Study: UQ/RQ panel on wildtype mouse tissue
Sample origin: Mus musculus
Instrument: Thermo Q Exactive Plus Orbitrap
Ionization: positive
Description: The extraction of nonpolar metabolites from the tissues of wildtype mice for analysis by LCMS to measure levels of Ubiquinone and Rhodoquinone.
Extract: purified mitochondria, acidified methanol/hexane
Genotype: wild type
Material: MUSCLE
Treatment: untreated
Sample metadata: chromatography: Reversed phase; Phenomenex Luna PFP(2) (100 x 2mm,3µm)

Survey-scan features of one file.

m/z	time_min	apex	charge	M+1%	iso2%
872.725	3.92	3.1e4	-	-	-
812.636	3.92	2.9e4	-	-	-
754.544	3.92	2.7e4	-	-	-
914.768	3.92	2.7e4	1	65	-
804.564	3.92	2.5e4	1	49	-
614.367	3.92	2.4e4	1	48	-
603.535	3.92	2.3e4	-	-	-
845.693	3.92	2.3e4	-	-	-
770.588	3.92	2.0e4	-	-	-
940.773	3.92	2.0e4	1	61	-
884.755	3.92	2.0e4	-	-	-
976.776	3.92	2.0e4	1	67	-
860.740	3.92	1.9e4	-	-	-
978.789	3.92	1.8e4	1	86	-
692.532	3.92	1.6e4	-	-	-
912.775	3.92	1.5e4	1	72	-
833.441	3.92	1.5e4	-	-	-
896.712	3.92	1.5e4	-	-	-
755.538	3.92	1.4e4	-	-	-
689.510	3.92	1.4e4	-	-	-
873.705	3.92	1.4e4	-	-	-
818.470	3.92	1.3e4	-	-	-
926.764	3.93	4.8e4	1	69	-
818.601	3.93	3.1e4	-	-	-
814.700	3.93	3.1e4	-	-	-
742.558	3.93	2.1e4	1	42	-
885.739	3.93	1.3e4	-	-	-
623.506	3.95	2.0e4	-	-	-
779.575	3.95	1.5e4	-	-	-
605.550	3.96	4.0e4	1	42	-
692.415	3.97	2.6e4	-	-	-
847.630	3.97	1.2e4	-	-	-
791.563	3.98	4.5e4	-	-	-
762.490	3.98	3.4e4	1	65	-
846.615	3.98	2.4e4	-	-	-
797.533	3.98	1.4e4	-	-	-
778.576	3.99	3.7e4	-	-	-
872.704	3.99	1.6e4	-	-	-
625.516	3.99	1.6e4	-	-	-
752.062	3.99	1.3e4	-	-	-
768.559	4.00	5.3e4	-	-	-
747.500	4.00	2.3e4	-	-	-
746.593	4.01	2.6e4	-	-	-
748.525	4.01	2.4e4	-	-	-
809.604	4.01	2.3e4	-	-	-
707.535	4.01	1.8e4	-	-	-
819.605	4.01	1.6e4	-	-	-
647.357	4.01	1.3e4	-	-	-
692.406	4.02	4.9e4	-	-	-
749.530	4.02	2.2e4	-	-	-
775.581	4.02	1.5e4	-	-	-
767.555	4.03	3.0e4	-	-	-
816.685	4.03	2.0e4	-	-	-
747.509	4.04	2.9e4	-	-	-
852.651	4.04	2.2e4	-	-	-
669.325	4.04	2.1e4	-	-	-
693.424	4.04	2.1e4	-	-	-
721.565	4.04	1.8e4	-	-	-
652.524	4.04	1.5e4	-	-	-
815.545	4.04	1.5e4	-	-	-
847.623	4.04	1.4e4	1	75	-
802.612	4.04	1.2e4	-	-	-
750.539	4.05	4.4e4	-	-	-
659.519	4.05	1.9e4	-	-	-
636.483	4.05	1.4e4	-	-	-
724.526	4.06	3.3e4	1	68	-
781.584	4.06	1.9e4	-	-	-
952.583	4.06	1.8e4	1	58	-
852.416	4.06	1.7e4	-	-	-
723.512	4.07	4.9e4	-	-	-
767.541	4.07	3.2e4	-	-	-
807.587	4.07	2.3e4	-	-	-
603.530	4.07	2.2e4	-	-	-
834.435	4.07	1.4e4	-	-	-
603.451	4.08	4.1e4	-	-	-
809.612	4.08	2.9e4	-	-	-
731.583	4.08	2.5e4	-	-	-
808.602	4.08	2.4e4	-	-	-
789.492	4.08	2.3e4	-	-	-
705.516	4.08	1.5e4	-	-	-
788.514	4.09	4.8e4	-	-	-
968.691	4.09	3.8e4	-	-	-
703.545	4.09	2.8e4	-	-	-
661.498	4.09	2.7e4	-	-	-
694.534	4.09	2.0e4	-	-	-
820.491	4.09	1.7e4	-	-	-
797.530	4.09	1.3e4	-	-	-
665.009	4.10	3.8e4	-	-	-
833.439	4.10	3.2e4	1	58	-
918.633	4.10	2.0e4	-	-	-
846.478	4.10	1.2e4	-	-	-
618.423	4.11	3.5e4	-	-	-
601.471	4.11	3.2e4	-	-	-
604.398	4.11	3.0e4	-	-	-
897.132	4.11	2.2e4	-	-	-
858.530	4.11	1.6e4	-	-	-
850.476	4.11	1.3e4	-	-	-
820.608	4.11	1.3e4	-	-	-
878.504	4.12	5.2e4	-	-	-
614.369	4.12	4.2e4	-	-	-
